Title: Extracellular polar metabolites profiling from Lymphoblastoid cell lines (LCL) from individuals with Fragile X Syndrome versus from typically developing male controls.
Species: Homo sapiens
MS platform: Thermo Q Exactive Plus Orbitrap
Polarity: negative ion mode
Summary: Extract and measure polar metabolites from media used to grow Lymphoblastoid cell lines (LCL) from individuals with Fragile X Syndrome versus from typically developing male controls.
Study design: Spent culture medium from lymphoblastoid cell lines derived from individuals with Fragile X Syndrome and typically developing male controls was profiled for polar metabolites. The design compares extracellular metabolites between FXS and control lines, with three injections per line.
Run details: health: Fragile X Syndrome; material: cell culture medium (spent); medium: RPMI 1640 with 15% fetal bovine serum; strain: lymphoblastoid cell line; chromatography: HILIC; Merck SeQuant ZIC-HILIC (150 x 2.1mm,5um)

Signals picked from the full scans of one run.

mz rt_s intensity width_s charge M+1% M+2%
98.023 367 5.4e5 12 - - -
76.969 368 8.7e5 23 - - -
81.044 368 4.5e5 14 - - -
107.035 370 5.7e6 12 - - -
132.056 370 2.6e6 35 1 7 -
109.039 370 1.9e6 48 - - -
83.024 370 1.4e6 7 1 3 -
118.040 370 1.1e6 6 - - -
130.040 370 1.1e6 9 1 7 11
220.975 370 8.5e5 14 - - -
92.024 370 8.0e5 12 - - -
90.008 370 7.1e5 16 - - -
93.033 370 6.6e5 14 - - -
147.067 370 5.9e5 10 - - -
123.055 370 5.2e5 58 - - -
162.066 370 4.8e5 12 - - -
198.078 370 4.6e5 10 - - -
89.023 374 3.4e7 7 - - -
118.040 374 6.2e5 10 - - -
243.062 380 1.2e6 15 1 10 -
89.023 381 3.3e7 9 - - -
83.024 384 1.4e6 12 - - -
116.070 384 6.6e5 6 - - -
82.028 384 6.2e5 10 - - -
81.044 384 4.3e5 13 - - -
151.025 386 8.0e6 17 1 6 -
94.979 386 3.1e6 7 - - -
117.927 386 6.9e5 17 - - -
150.017 386 6.6e5 19 1 8 19
93.033 386 6.6e5 14 - - -
250.951 387 1.1e6 16 - - -
89.023 389 3.2e7 7 - - -
92.024 390 6.9e5 43 - - -
98.023 390 5.1e5 26 - - -
94.979 391 3.4e6 6 - - -
82.028 393 6.5e5 37 - - -
194.905 394 2.8e6 68 - - -
89.023 396 2.8e7 4 - - -
116.070 396 7.0e6 16 1 6 -
93.033 399 6.3e5 9 - - -
195.905 399 4.3e5 69 1 13 -
89.023 403 2.5e7 16 - - -
121.051 403 5.3e5 19 - - -
94.979 404 3.6e6 13 - - -
76.969 409 1.1e6 49 - - -
93.033 409 6.6e5 9 - - -
130.040 409 6.5e5 45 - - -
105.018 409 6.5e5 16 - - -
179.055 410 1.1e6 14 1 7 -
117.927 410 6.2e5 11 1 12 -
100.932 410 4.4e5 17 - - -
114.055 412 2.1e7 14 1 6 1
130.086 412 1.6e6 9 - - -
134.894 412 4.6e5 13 - - -
89.023 413 2.9e7 7 1 3 1
94.979 413 4.1e6 42 - - -
151.060 413 1.8e6 14 1 6 -
146.965 413 6.4e5 23 - - -
180.066 414 5.6e6 16 1 10 -
148.051 414 6.2e5 14 1 7 -
121.051 414 5.5e5 30 - - -
168.077 414 4.4e5 14 - - -
250.986 416 4.6e5 13 - - -
93.033 417 6.8e5 16 - - -
130.086 420 1.5e6 13 - - -
116.070 420 7.1e5 6 - - -
136.050 420 5.3e5 6 - - -
81.044 420 4.4e5 32 - - -
89.023 423 2.4e7 7 1 4 -
116.927 424 5.8e6 81 - - -
117.927 424 6.4e5 16 - - -
278.981 426 8.3e5 16 1 13 -
242.052 426 5.7e5 9 - - -
135.029 427 1.5e7 16 1 5 -
80.915 427 2.5e6 6 - - -
101.023 427 4.8e5 9 - - -
323.079 429 1.5e6 14 1 13 3
71.012 429 4.8e5 9 - - -
258.982 432 2.9e6 16 1 6 99
89.023 433 1.9e7 10 - - -
135.894 433 3.6e6 6 - - -
132.056 433 1.8e6 7 - - -
180.841 433 1.3e6 9 - - -
178.843 433 1.3e6 9 - - -
71.012 435 7.6e5 6 - - -
93.033 435 6.5e5 22 - - -
113.023 436 2.1e6 16 - - -
101.023 436 9.3e5 10 - - -
125.023 436 5.6e5 16 - - -
161.045 437 4.5e6 14 1 8 -
143.034 437 6.9e5 17 - - -
335.050 437 5.7e5 10 1 11 -
85.028 437 5.3e5 17 - - -
134.894 439 4.3e7 34 - - -
136.891 439 1.5e7 34 - - -
135.894 439 4.9e6 6 - - -
132.899 439 2.4e6 19 - - -
137.891 439 1.7e6 16 1 6 -
87.007 439 9.4e5 19 - - -
148.051 439 9.1e5 9 - - -
